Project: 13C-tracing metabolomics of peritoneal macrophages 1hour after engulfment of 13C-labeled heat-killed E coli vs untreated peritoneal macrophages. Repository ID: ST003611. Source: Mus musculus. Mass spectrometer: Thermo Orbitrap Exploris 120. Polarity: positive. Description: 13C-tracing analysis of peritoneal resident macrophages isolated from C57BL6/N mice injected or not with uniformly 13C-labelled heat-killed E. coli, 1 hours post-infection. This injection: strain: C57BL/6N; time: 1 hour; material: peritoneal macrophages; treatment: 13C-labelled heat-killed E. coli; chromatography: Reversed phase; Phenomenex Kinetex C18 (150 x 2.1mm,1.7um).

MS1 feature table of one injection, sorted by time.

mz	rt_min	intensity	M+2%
96.068	2.97	7.7e4	-
107.061	2.97	6.7e4	-
628.500	2.97	2.4e5	-
457.350	2.97	1.3e5	-
371.163	2.98	2.8e5	-
584.474	2.98	2.7e5	-
589.429	2.98	1.8e5	-
226.180	2.99	2.5e5	-
408.308	2.99	1.0e5	-
209.154	2.99	6.9e4	-
228.196	2.99	1.6e5	-
110.522	2.99	1.3e5	-
540.447	3.00	3.8e5	-
111.092	3.00	3.3e5	-
124.087	3.00	5.1e5	-
99.056	3.00	4.8e5	-
97.076	3.00	3.4e5	-
101.071	3.00	2.8e5	-
545.403	3.00	2.4e5	-
113.108	3.00	1.2e5	-
174.128	3.01	1.6e5	-
501.376	3.01	3.9e5	-
270.279	3.01	7.2e4	-
496.421	3.01	3.2e5	-
90.977	3.02	7.4e5	-
457.350	3.03	5.5e5	-
452.395	3.03	2.6e5	-
103.087	3.03	5.9e4	-
413.324	3.03	3.9e5	-
408.368	3.03	1.9e5	-
131.082	3.03	9.5e4	-
391.342	3.03	5.7e4	-
97.076	3.05	6.3e5	-
415.188	3.05	1.3e5	-
393.206	3.05	1.2e5	-
87.092	3.05	9.8e5	-
99.056	3.05	9.1e5	-
113.071	3.05	7.1e5	-
110.071	3.05	7.0e5	-
126.103	3.05	5.9e5	-
111.092	3.05	5.6e5	-
101.071	3.05	4.7e5	-
112.087	3.05	4.1e5	-
153.113	3.05	3.6e5	-
163.098	3.05	3.5e5	-
369.298	3.05	3.1e5	-
101.035	3.05	2.9e5	-
228.196	3.05	2.5e5	-
122.071	3.05	2.4e5	-
167.129	3.05	2.4e5	-
151.098	3.05	2.3e5	-
165.113	3.05	2.1e5	-
155.129	3.05	1.9e5	-
226.180	3.05	1.4e5	-
364.342	3.05	1.4e5	-
244.191	3.05	1.4e5	-
149.082	3.05	1.3e5	-
95.061	3.05	1.2e5	-
129.066	3.05	1.2e5	-
169.145	3.05	1.1e5	-
86.080	3.05	9.5e4	-
115.087	3.05	7.1e4	-
142.098	3.05	6.3e4	-
188.093	3.05	5.6e4	-
124.087	3.06	9.5e5	-
128.118	3.06	7.4e5	-
99.092	3.06	2.4e5	-
113.108	3.06	1.9e5	-
138.103	3.06	1.7e5	-
119.082	3.06	5.8e4	-
327.093	3.06	5.7e4	-
684.203	3.06	1.0e5	-
71.133	3.06	8.6e4	-
427.389	3.06	7.9e4	-
756.552	3.07	8.8e5	-
768.589	3.07	8.1e5	9
438.298	3.07	6.0e5	-
766.538	3.07	4.5e5	-
754.536	3.07	3.7e5	-
780.553	3.07	3.6e5	-
740.557	3.07	3.4e5	-
832.584	3.07	3.0e5	-
740.521	3.07	2.9e5	-
804.553	3.07	2.6e5	-
742.539	3.07	2.5e5	-
86.952	3.07	2.2e5	-
728.521	3.07	2.1e5	-
623.169	3.07	2.1e5	37
816.589	3.07	2.1e5	-
835.667	3.07	2.0e5	17
742.573	3.07	1.9e5	-
788.559	3.07	1.7e5	-
460.280	3.07	1.6e5	-
140.068	3.07	1.6e5	-
828.553	3.07	1.4e5	-
818.605	3.07	1.4e5	-
830.568	3.07	1.3e5	-
727.564	3.07	1.3e5	-
814.537	3.07	1.2e5	-
858.599	3.07	1.2e5	-
89.843	3.07	1.1e5	-
714.542	3.07	1.1e5	-
658.442	3.07	1.1e5	-
792.589	3.07	8.8e4	-
383.101	3.07	8.2e4	-
753.588	3.07	8.0e4	-
856.584	3.07	7.7e4	-
449.371	3.07	6.6e4	-
802.537	3.07	6.4e4	-
80.618	3.07	6.0e4	-
714.506	3.07	5.9e4	-
645.151	3.07	7.8e5	34
80.037	3.07	3.6e5	-
110.522	3.07	1.4e5	-
383.204	3.07	6.7e4	-
711.542	3.07	5.8e4	-
854.567	3.08	6.0e4	-
87.092	3.09	1.0e6	-
90.977	3.09	9.4e5	-
439.301	3.09	1.5e5	-
111.522	3.09	8.2e4	-
486.844	3.09	7.7e4	-
543.387	3.10	5.6e4	-
131.082	3.10	1.3e5	-
128.118	3.11	8.5e5	-
111.092	3.11	6.4e5	-
101.035	3.11	4.1e5	-
113.108	3.11	2.5e5	-
72.081	3.11	1.5e5	-
142.134	3.11	7.8e4	-
96.068	3.11	7.5e4	-
137.082	3.11	7.1e4	-
720.552	3.11	6.2e4	-
196.156	3.11	6.0e4	-
170.093	3.11	5.7e4	-
124.087	3.11	1.1e6	-
99.056	3.11	1.1e6	-
110.071	3.11	8.7e5	-
101.071	3.11	5.3e5	-
163.098	3.11	3.2e5	-
122.071	3.11	2.7e5	-
167.129	3.11	1.9e5	-
165.113	3.11	1.8e5	-
155.129	3.11	1.6e5	-
86.080	3.11	1.3e5	-
115.050	3.11	1.2e5	-
169.145	3.11	1.1e5	-
179.093	3.11	1.0e5	-
192.124	3.11	8.9e4	-
499.361	3.11	5.9e4	-
113.071	3.11	8.7e5	-
126.103	3.11	8.1e5	-
97.076	3.11	7.8e5	-
112.087	3.11	5.6e5	-
153.113	3.11	4.2e5	-
99.092	3.11	3.1e5	-
138.103	3.11	2.4e5	-
140.118	3.11	2.1e5	-
136.087	3.11	1.9e5	-
95.061	3.11	1.7e5	-
70.065	3.11	1.4e5	-
109.076	3.11	1.2e5	-
103.087	3.11	9.4e4	-
385.179	3.13	9.9e4	-
328.321	3.13	6.5e4	-
151.098	3.14	2.8e5	-
149.082	3.14	1.9e5	-
161.082	3.14	1.5e5	-
179.129	3.14	1.1e5	-
178.109	3.14	1.0e5	-
177.113	3.14	9.5e4	-
119.082	3.14	8.9e4	-
152.082	3.14	5.5e4	-
110.522	3.14	1.2e5	-
202.078	3.15	1.2e6	-
546.488	3.15	2.2e5	-
344.262	3.15	5.6e4	-
124.087	3.16	7.5e5	-
99.056	3.16	6.1e5	-
110.071	3.16	6.1e5	-
101.071	3.16	4.3e5	-
113.071	3.16	4.8e5	-
547.492	3.17	8.8e4	-
735.524	3.17	6.2e4	-
713.983	3.18	8.7e4	-
111.522	3.18	5.7e4	-
110.522	3.19	1.1e5	-
686.542	3.20	1.6e5	-
691.970	3.20	1.5e5	-
471.366	3.20	1.5e5	-
691.496	3.20	7.3e4	-
689.493	3.20	8.2e4	-
385.179	3.20	1.2e5	-
628.195	3.21	2.8e5	43
633.151	3.21	2.3e5	29
642.516	3.21	1.6e5	-
667.479	3.21	1.1e5	-
669.957	3.21	1.0e5	-
647.472	3.21	9.9e4	-
110.071	3.22	1.3e6	-
